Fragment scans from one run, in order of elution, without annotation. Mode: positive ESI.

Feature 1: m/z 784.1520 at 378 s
184.074  100.0
185.077  28.6
186.078  7.6
125.001  4.4

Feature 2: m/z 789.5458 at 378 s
789.547  100.0
478.328  13.3
604.530  10.2
526.324  6.8
184.071  6.0
502.308  3.8
526.355  3.7
761.457  3.5
599.523  3.3
502.333  3.1

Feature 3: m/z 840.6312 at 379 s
782.571  100.0
184.073  13.3

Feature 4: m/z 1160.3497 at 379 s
780.553  100.0
758.567  63.6
804.548  48.9
782.569  32.5
1160.338  29.1
781.557  17.7
184.073  8.8
721.477  7.6
759.585  6.9
783.572  5.8

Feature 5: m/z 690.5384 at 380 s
690.538  100.0
549.486  76.6
184.073  28.8

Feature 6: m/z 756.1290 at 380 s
184.074  100.0

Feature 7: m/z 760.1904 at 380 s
184.074  100.0
185.077  37.0
186.078  12.1
125.001  7.7
758.135  5.4

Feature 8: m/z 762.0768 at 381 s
184.074  100.0
185.077  42.5
186.078  32.8
187.081  5.1
125.000  4.3

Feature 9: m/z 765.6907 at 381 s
624.508  100.0
580.538  34.3
579.534  12.2
623.502  7.5

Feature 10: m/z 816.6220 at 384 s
758.568  100.0
816.617  16.6
184.074  15.2

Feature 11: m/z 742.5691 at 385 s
601.510  100.0
600.505  15.8
599.502  11.6
314.277  5.4
313.274  4.9

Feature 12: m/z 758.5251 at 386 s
184.074  100.0
756.140  19.6
125.001  10.2
496.340  7.9
184.964  7.3
185.069  6.0
184.851  5.5
185.170  5.0
86.098  4.7

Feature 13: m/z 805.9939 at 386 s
184.074  100.0
785.589  73.9
784.581  67.7
747.500  48.4
747.570  34.4
623.502  29.3
786.594  22.9
185.076  5.7
601.522  5.4

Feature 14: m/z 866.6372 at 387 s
808.586  100.0
866.635  20.2
184.074  10.9

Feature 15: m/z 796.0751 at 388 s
784.586  100.0
184.074  96.8
785.583  91.2
747.491  16.8
579.536  16.0
796.080  14.1
623.501  13.7
748.499  13.7
624.507  11.2
786.589  8.3

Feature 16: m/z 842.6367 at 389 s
784.584  100.0
842.637  14.8
184.074  13.2

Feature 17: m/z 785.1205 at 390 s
184.074  100.0
185.076  17.3
125.001  12.0
783.071  6.8
782.073  5.8
184.963  5.6
86.098  5.3
496.338  4.3

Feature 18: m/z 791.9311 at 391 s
184.073  100.0
606.556  65.3
784.585  58.8
782.570  52.7
650.523  19.1
758.573  11.3
785.589  10.5
185.077  8.9
605.554  8.6

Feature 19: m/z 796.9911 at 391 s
184.074  100.0
785.585  13.9
786.593  9.8
784.585  9.7
580.544  9.2

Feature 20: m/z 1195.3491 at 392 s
785.590  100.0
1195.349  80.7
786.591  73.0
784.584  68.7
787.597  24.4
184.074  8.4
788.599  4.0

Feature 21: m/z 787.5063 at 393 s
184.073  100.0
185.076  45.2
186.077  32.2
785.072  8.0
784.583  7.8
772.584  7.1
785.587  6.1
773.588  5.2
187.080  4.5

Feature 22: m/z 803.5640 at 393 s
803.557  100.0
528.346  12.2
478.331  9.6
784.582  5.5
601.516  5.4
184.071  5.1
675.438  4.1
763.461  3.0
690.288  1.6
529.349  1.4

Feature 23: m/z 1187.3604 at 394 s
784.580  100.0
806.564  71.3
1187.354  37.7
772.585  22.3
785.589  14.4
807.570  11.0
184.073  10.2
808.575  8.4
809.587  5.8
747.492  4.7

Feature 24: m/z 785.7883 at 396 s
184.074  100.0
185.076  38.4
783.071  15.9
125.000  9.1
184.963  5.5

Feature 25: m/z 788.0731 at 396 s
184.073  100.0
785.584  34.1
185.076  33.3
729.477  28.0
773.579  26.0
186.078  22.8
772.576  16.6
784.578  14.0
774.587  11.5
605.500  5.2

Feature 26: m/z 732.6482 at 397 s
184.074  100.0
185.077  32.6
714.596  8.8
730.256  5.9
125.001  5.0

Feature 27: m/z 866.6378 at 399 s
808.583  100.0
184.073  10.8

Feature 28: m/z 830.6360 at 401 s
772.582  100.0
830.645  20.1
184.074  13.5

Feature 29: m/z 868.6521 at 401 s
810.601  100.0
868.651  17.2
184.073  11.1

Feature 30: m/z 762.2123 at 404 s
184.074  100.0
185.077  38.8
186.078  12.9
125.000  7.3
760.146  5.1

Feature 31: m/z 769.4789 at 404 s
760.585  100.0
761.589  66.4
184.074  51.7
185.077  7.7
628.538  5.7

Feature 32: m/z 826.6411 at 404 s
768.590  100.0
826.640  42.8
184.074  21.2
766.582  4.0

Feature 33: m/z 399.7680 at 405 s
321.211  100.0
399.772  26.2
295.196  18.2
339.220  12.3
322.217  6.1
86.098  4.5
163.018  4.2

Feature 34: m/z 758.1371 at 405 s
184.074  100.0
185.077  5.8

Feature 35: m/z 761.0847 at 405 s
184.074  100.0
185.076  12.5
125.001  10.4
758.148  5.7
184.964  5.2
86.098  4.7

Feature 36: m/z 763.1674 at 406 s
184.074  100.0
185.077  35.3
186.078  19.4
125.000  4.3

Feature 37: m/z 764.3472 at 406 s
184.073  100.0
185.076  49.6
186.077  48.2
579.535  35.7
187.081  10.8
762.147  4.6

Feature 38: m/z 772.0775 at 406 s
760.583  100.0
761.586  94.0
184.073  79.5
723.492  18.1
772.071  15.4
724.497  14.6
599.498  13.2
600.502  9.1
185.077  7.2
577.516  5.3

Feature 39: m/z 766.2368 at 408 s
625.519  100.0
184.074  84.4
581.536  11.1
577.517  5.8
583.520  5.3
581.559  4.5
186.080  4.4
580.543  4.0

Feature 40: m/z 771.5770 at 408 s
184.074  100.0
760.583  63.2
185.077  16.3
723.490  9.6
761.590  8.7
599.500  6.9

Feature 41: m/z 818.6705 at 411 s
760.584  100.0
184.074  18.3
810.600  4.8

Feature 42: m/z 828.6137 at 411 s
828.609  100.0
184.074  18.6
770.601  17.5

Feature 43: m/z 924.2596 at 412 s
924.271  100.0
355.069  33.1
429.090  27.9
371.103  25.4
445.117  17.7
889.231  10.8
792.657  8.8
837.628  7.8
341.029  6.6
730.561  6.5

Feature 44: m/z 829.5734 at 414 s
184.076  100.0
771.606  72.0
506.365  26.0
526.330  24.6
687.440  14.1
811.667  9.9
627.538  8.3
826.940  7.5
771.668  7.1
185.077  6.8

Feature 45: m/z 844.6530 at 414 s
786.601  100.0
844.653  15.4
184.074  13.0

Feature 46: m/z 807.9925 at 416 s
787.604  100.0
786.601  87.6
184.074  61.7
788.604  37.6
625.517  8.5
749.510  8.3
185.077  6.1

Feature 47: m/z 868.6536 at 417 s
810.599  100.0
868.644  19.1
184.073  11.8

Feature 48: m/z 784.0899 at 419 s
184.074  100.0
185.077  4.8

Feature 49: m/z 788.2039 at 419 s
184.074  100.0
185.077  32.6
186.078  9.3
786.076  5.6
125.001  5.3

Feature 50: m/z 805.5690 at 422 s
805.576  100.0
502.324  8.4
184.073  7.8
747.602  6.8
786.603  5.5
506.362  4.9
746.503  4.0
663.440  3.4
765.467  2.4
185.075  2.2

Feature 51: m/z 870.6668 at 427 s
812.613  100.0
870.667  13.5
184.074  10.6

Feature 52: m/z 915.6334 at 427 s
721.591  100.0
812.615  33.5
184.074  19.9
720.586  18.2
815.602  10.9
812.580  7.6
871.562  7.5
813.616  6.4
818.563  6.2
855.551  5.6

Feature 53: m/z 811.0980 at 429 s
184.073  100.0
808.581  7.1
787.603  7.0
809.587  7.0
811.090  6.7
185.078  6.6
786.595  6.5

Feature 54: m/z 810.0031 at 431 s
184.073  100.0
807.630  8.5
750.532  5.3

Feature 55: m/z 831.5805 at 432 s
773.622  100.0
831.591  56.0
184.073  14.8

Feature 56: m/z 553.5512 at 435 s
535.528  100.0
265.273  54.9
264.269  52.6
517.514  15.1
283.283  8.0
282.279  7.9
253.272  5.2
252.268  4.8

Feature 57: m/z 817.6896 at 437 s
759.634  100.0
184.074  29.6
759.551  9.0

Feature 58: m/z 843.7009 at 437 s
785.651  100.0
184.074  21.9
843.691  15.5
785.574  4.8

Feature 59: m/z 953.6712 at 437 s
759.633  100.0
953.659  23.2
184.073  15.4

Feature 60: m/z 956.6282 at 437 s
762.601  100.0
956.623  29.9
184.073  10.4

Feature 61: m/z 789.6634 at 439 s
184.074  100.0
185.077  36.0
787.088  14.1
125.001  5.4

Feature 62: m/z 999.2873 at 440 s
999.288  100.0
964.261  15.3
356.063  14.9
371.100  13.5
355.074  13.5
445.117  12.6
372.105  7.9
430.092  7.6
341.015  7.5
503.112  6.7

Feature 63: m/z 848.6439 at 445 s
848.652  100.0
790.623  46.1
184.074  19.9
789.618  6.5

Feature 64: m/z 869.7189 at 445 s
811.666  100.0
184.074  18.0
869.717  14.3

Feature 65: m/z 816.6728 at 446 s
184.074  100.0
758.570  63.1
185.077  27.5
186.079  10.3
814.013  7.0

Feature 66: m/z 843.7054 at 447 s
785.650  100.0
184.074  21.5
785.565  4.8

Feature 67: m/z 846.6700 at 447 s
788.613  100.0
846.661  19.4
184.074  12.1

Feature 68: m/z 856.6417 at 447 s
798.634  100.0
856.644  96.2
184.073  20.3

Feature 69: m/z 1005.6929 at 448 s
811.665  100.0
1005.694  24.9
184.074  13.6
811.591  6.4

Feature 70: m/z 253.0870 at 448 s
195.037  100.0
116.969  72.4
59.063  39.5
253.088  10.2
134.979  5.6

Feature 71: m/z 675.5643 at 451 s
59.063  100.0
184.074  44.4
472.966  40.3
640.622  20.1
481.310  17.4
175.133  7.0
495.137  5.9

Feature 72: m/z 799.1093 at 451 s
184.074  100.0
781.652  4.0

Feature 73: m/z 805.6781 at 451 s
805.675  100.0
184.074  25.0
747.609  7.8
796.640  2.0
795.630  1.9
622.613  1.7
664.566  1.7
799.670  1.5
746.587  1.5
622.511  1.3

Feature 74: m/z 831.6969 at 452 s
831.693  100.0
773.654  55.4
184.074  35.1

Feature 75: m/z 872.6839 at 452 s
814.631  100.0
872.676  22.5
184.074  10.9

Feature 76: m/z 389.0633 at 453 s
195.036  100.0
116.968  28.6
371.055  20.6
389.067  5.9
134.979  4.0

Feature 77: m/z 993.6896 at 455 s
799.663  100.0
993.687  24.3
184.073  14.5

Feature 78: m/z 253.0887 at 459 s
195.036  100.0
116.968  70.4
59.063  42.5
253.089  14.5
134.979  6.7

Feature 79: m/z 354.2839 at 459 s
354.286  100.0
103.075  45.4
175.134  27.0
233.988  13.2
234.000  11.7
294.002  11.2
59.050  11.1
291.267  9.9
319.260  9.8
195.070  7.1

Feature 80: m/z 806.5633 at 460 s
748.618  100.0
806.570  99.1
184.073  23.4

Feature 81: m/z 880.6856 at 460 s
822.633  100.0
686.438  53.0
880.691  18.7
685.438  10.6
184.071  9.4
820.557  5.4
818.539  4.3

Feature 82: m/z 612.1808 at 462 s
577.505  100.0
612.183  25.7
576.505  24.4
338.279  17.0
314.276  16.6
313.275  14.5
315.284  11.4
339.281  11.0
357.072  8.1
337.272  6.7

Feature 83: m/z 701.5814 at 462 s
701.585  100.0
59.062  26.3
603.522  13.1
184.072  11.8
684.550  4.2
384.344  4.2
429.381  3.3
684.305  2.8
456.341  2.3
238.240  1.6

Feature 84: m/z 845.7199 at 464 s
787.665  100.0
184.074  21.8
845.718  13.3

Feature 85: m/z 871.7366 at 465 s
813.681  100.0
184.074  19.1
871.735  13.5

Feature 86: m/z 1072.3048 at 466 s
1072.312  100.0
355.071  22.1
371.104  19.4
429.091  17.5
503.114  10.1
445.120  7.9
281.052  7.2
445.140  5.9
1037.244  4.8
341.016  4.7

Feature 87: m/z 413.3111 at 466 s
413.315  100.0
232.986  54.6
293.006  44.9
404.305  23.0
162.946  16.7
250.998  11.6
264.275  10.0
353.068  8.3
311.010  8.1
378.306  7.0

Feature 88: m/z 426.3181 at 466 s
426.320  100.0
417.314  20.5
162.948  13.8
264.269  11.0
222.021  3.9
184.074  3.1
404.325  1.7
136.933  1.4
285.206  1.3
417.815  1.1

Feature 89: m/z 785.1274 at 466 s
184.074  100.0
185.078  6.0
760.585  5.5
723.493  5.1

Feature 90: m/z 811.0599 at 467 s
751.576  100.0
627.581  54.8
184.074  26.3
626.579  16.2
750.578  13.1
787.663  11.8
752.574  8.7
628.593  4.8

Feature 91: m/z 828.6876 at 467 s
666.637  100.0
810.674  92.9
648.619  71.7
184.074  52.7
768.526  25.1
770.594  20.6
630.606  20.3
647.605  15.0
630.628  10.1
770.630  8.4

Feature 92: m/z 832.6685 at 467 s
832.657  100.0
774.633  62.8
184.073  8.4
612.607  5.5
630.617  5.1
803.116  3.7

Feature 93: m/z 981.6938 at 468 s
787.665  100.0
981.692  20.4
184.074  15.5

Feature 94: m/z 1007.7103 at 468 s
813.680  100.0
1007.709  20.0
184.074  13.2

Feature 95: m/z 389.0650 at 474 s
195.037  100.0
116.969  29.7
371.056  19.0
389.062  7.2

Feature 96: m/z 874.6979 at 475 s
816.667  100.0
184.074  25.7
815.689  4.4

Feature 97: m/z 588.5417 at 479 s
553.504  100.0
314.277  36.5
315.281  25.1
588.542  21.4
313.275  16.9
571.520  4.7

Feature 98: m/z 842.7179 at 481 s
184.074  100.0
784.580  92.1
783.578  5.9
824.694  5.9
839.961  5.2
185.079  4.7

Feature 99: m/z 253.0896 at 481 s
195.036  100.0
116.968  68.6
59.063  41.2
253.088  9.6
134.979  7.6

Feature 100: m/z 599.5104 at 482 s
599.515  100.0
59.063  33.6
231.104  26.0
564.498  17.2
339.295  11.7
326.281  11.5
265.274  8.6
313.276  8.4
581.520  7.6
564.526  5.0

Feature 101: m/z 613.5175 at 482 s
578.520  100.0
340.293  69.6
313.274  63.5
314.278  63.5
339.289  59.7
596.533  12.8
577.519  5.3

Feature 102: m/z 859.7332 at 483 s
801.684  100.0
859.730  21.5
184.073  19.9

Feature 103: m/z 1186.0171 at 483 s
617.510  100.0
591.496  40.5
1186.017  37.7

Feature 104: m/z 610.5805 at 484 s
575.507  100.0
610.572  78.9
337.278  76.2
575.485  52.0
313.269  50.0
339.290  42.7
59.063  36.2
355.073  33.5
311.254  31.9
311.272  23.9

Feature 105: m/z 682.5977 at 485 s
682.602  100.0
88.077  27.9
665.459  21.4
664.633  9.6
609.410  7.1
646.595  4.9
369.357  3.1
497.263  2.7
553.343  2.7
664.611  2.1

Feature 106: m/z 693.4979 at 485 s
693.507  100.0
633.475  29.7
321.210  18.8
295.193  6.7
377.236  6.4
576.564  6.2
576.589  4.6
594.572  2.5
236.236  2.1
558.561  2.0

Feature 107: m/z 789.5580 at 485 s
195.036  100.0
184.073  33.9
116.969  5.0
185.077  4.1

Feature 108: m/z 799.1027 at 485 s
411.047  100.0
217.019  64.5
605.076  29.2
799.112  14.2
184.073  12.7
780.680  5.5
618.617  4.7

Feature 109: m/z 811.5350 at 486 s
617.510  100.0
793.668  65.0
217.018  41.9
184.074  29.8
631.621  26.5
811.527  17.7
262.253  8.0
613.607  6.9
752.585  5.9
263.257  5.4

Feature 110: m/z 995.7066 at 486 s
801.682  100.0
995.711  26.0
184.073  14.5

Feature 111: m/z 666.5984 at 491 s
631.556  100.0
369.348  50.2
649.556  25.1
366.306  24.6
340.292  22.0
579.588  19.8
367.302  18.6
311.292  16.8
603.571  16.3
648.616  14.9

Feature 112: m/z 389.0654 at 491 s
195.037  100.0
116.969  28.2
371.055  19.0
389.067  5.2
134.979  4.7

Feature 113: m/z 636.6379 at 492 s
636.641  100.0
601.516  53.3
59.063  17.0
339.286  15.7
337.271  15.5
618.606  14.6
430.383  7.3
619.512  7.3
618.631  6.6
264.265  3.7

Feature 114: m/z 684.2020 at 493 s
684.200  100.0
429.089  29.8
341.018  14.9
355.071  13.0
221.084  4.6
281.053  3.1
400.985  2.8
266.999  2.8
207.032  2.5
359.030  1.6

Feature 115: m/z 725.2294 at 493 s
621.035  100.0
603.027  83.4
427.003  48.9
643.542  22.6
664.997  20.5
643.517  18.7
59.063  17.4
665.030  14.6
666.481  11.7
542.496  10.6

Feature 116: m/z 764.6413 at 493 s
579.534  100.0
467.374  41.6
491.375  41.4
575.492  21.7
184.076  13.8
575.517  10.9
493.370  9.4
729.556  7.1
643.526  6.6
603.518  5.4

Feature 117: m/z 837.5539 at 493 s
778.605  100.0
654.613  50.0
643.524  4.0

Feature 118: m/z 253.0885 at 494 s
195.036  100.0
116.969  71.4
59.063  42.5
253.089  12.6
134.978  5.5

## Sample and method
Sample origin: Homo sapiens
Study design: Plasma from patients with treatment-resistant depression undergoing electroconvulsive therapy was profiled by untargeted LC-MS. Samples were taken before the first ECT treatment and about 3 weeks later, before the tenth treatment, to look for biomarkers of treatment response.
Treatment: electroconvulsive therapy
Method: QTOF positive mode
Time: baseline before first ECT
Clinical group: treatment-resistant depression
Material: blood plasma
Study: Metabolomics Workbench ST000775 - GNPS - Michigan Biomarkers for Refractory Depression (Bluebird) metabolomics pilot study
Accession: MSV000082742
